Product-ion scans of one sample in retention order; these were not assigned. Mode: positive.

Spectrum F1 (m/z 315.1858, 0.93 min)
strong (>30%): 117.078 120.049 149.063 223.217 226.940 227.167 232.881 255.157 261.068 275.001 295.958 299.276 313.210 313.330
medium (5-30%): 291.918 313.122 313.150 313.178

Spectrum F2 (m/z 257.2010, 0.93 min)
strong (>30%): 111.022 123.121 131.111 153.128 163.154 181.153 210.899 214.075 215.206 216.999 239.101 239.148 255.265

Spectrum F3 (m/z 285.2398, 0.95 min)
strong (>30%): 98.921 103.077 109.102 112.012 136.051 136.144 139.114 146.119 146.906 195.179 201.185 220.951 222.863 230.228 243.044 243.236 247.241 266.254

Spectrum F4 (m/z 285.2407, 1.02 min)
strong (>30%): 95.053 121.117 137.137 149.136 167.020 177.166 193.999 226.847 244.943 245.021 258.179 266.257 266.949 267.265 268.150 268.196 270.188 283.152

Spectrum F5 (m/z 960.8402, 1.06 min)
strong (>30%): 232.167 439.204 617.325 621.738 688.997 696.020 756.587 757.874 787.003 791.341 824.182 838.797 838.935 870.742 883.963 940.984 946.701 958.019

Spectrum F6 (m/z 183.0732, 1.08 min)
strong (>30%): 76.103 140.953 141.961 155.072 163.053 167.015 181.073
medium (5-30%): 97.910 97.975 109.027 112.962 118.940 121.102 128.953 141.840 159.970 169.055
weak (<5%): 172.177

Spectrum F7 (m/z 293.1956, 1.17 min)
strong (>30%): 160.136 222.928
medium (5-30%): 87.861 140.110 160.091 176.936 186.995 204.928 226.882 235.118 273.067 273.205 273.228

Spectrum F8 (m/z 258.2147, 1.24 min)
strong (>30%): 95.051 107.089 125.986 139.113 142.939 168.027 172.974 177.171 204.990 215.194 237.026 239.144 242.021 251.133 256.258
medium (5-30%): 139.927 196.853

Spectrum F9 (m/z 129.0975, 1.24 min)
strong (>30%): 113.964

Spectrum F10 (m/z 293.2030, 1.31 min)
strong (>30%): 160.136
medium (5-30%): 135.007 158.125 160.043 161.136 162.142 164.002 183.108 195.059 217.865 230.990 231.089 235.167 248.114 253.063 270.885 273.222 275.219

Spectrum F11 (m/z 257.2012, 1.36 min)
strong (>30%): 82.098 103.994 130.090 149.131 153.059 173.158 208.892 208.952 239.150 240.152

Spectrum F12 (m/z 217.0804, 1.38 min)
strong (>30%): 123.039 123.160 129.166 129.997 146.995 151.148 153.133 165.010 174.993 176.002 176.930 192.972 194.940 195.972 198.081 207.127 215.083 215.177

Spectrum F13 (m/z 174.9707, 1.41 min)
strong (>30%): 131.999 135.000 154.966 155.105 158.006 158.123 158.957 159.078 159.125 160.081 163.070 173.079
medium (5-30%): 138.921 162.008

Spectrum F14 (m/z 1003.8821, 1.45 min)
strong (>30%): 525.948 676.721 685.857 943.989 944.963 945.252 945.998
medium (5-30%): 430.829 472.700 611.820 729.994 744.414 774.538 813.761 870.256 945.011 945.086 974.667

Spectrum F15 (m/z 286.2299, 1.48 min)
strong (>30%): 111.119 129.093 131.111 139.078 140.108 164.923 173.155 175.117 198.148 209.200 218.962 220.227 226.954 229.151 239.163 241.065 243.230 250.921

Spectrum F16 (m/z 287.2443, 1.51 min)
strong (>30%): 285.278
medium (5-30%): 158.113 173.095 214.993 245.027 257.112 287.245

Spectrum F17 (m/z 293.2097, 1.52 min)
strong (>30%): 160.137 161.136
medium (5-30%): 82.084 123.039 135.124 147.044 183.184 185.052 207.984 232.052 247.112 273.210 291.222

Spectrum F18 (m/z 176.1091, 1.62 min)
strong (>30%): 116.073 119.022 127.968 128.981 130.049 140.108 141.961 146.114 158.003 158.009 158.117 158.962 159.151

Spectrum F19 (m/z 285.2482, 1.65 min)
strong (>30%): 103.076 103.886 157.124 167.968 193.999 195.001 208.895 213.185 223.092 225.216 239.006 239.197 243.236 247.231 248.246 265.255 269.887 283.035

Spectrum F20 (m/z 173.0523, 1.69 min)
strong (>30%): 103.087 159.978 163.032

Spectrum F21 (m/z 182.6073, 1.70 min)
strong (>30%): 141.961
medium (5-30%): 95.051 97.974 105.076 109.037 137.093 138.022 142.006 159.970 163.083

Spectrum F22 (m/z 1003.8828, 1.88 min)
strong (>30%): 943.990
medium (5-30%): 135.011 139.013 360.885 406.190 409.980 541.995 584.820 598.825 693.350 730.993 813.363 843.761 878.487 921.280 943.880 944.106 945.024

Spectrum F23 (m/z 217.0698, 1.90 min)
strong (>30%): 107.904 126.048 144.082 146.998 148.852 170.936 181.124 183.108 183.135 194.776 201.001 215.091
medium (5-30%): 100.996 139.076 159.095 177.959 201.114 215.040

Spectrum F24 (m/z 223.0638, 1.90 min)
strong (>30%): 114.961 135.004 141.973 150.058 159.970 171.131 181.933

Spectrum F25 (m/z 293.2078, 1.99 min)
strong (>30%): 139.039 160.135 161.143
medium (5-30%): 123.045 134.882 140.049 140.112 147.046 161.835 182.057 205.133 210.867 231.047 235.066 245.856 273.218 274.225 291.089

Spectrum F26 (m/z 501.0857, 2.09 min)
strong (>30%): 128.989 156.077 199.025 289.065 341.226 354.191 359.250 369.108 377.223 398.792 400.104 413.246 415.284 426.991 456.103 461.008 467.143 471.523

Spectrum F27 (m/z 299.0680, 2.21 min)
strong (>30%): 103.081 111.056 115.959 177.113 200.981 237.010 245.223 257.251 259.063 268.072 297.057
medium (5-30%): 126.137 126.972 214.999 240.028 273.126 288.227 297.128

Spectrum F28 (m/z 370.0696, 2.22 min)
strong (>30%): 132.038 182.078 203.886 205.070 223.199 251.887 262.159 289.164 296.934 326.991 333.184 339.996 340.132 340.918 350.069 353.162 368.134 368.172

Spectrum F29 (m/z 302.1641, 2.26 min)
strong (>30%): 137.059 153.054 168.076 171.116 185.090 199.225 211.110 243.068 243.137 254.137 259.062 261.065 268.070 269.067 269.103 277.272 285.282
medium (5-30%): 290.695

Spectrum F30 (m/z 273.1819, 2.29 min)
strong (>30%): 98.062 106.072 125.869 140.070 171.981 182.105 185.979 211.095 253.060 255.226 271.174

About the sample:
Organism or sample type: Homo sapiens
Mass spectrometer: maXis
Material: skin swab
Clinical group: healthy
Method: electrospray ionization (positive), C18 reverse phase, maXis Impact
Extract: ethanol-water (1:1)
Dataset: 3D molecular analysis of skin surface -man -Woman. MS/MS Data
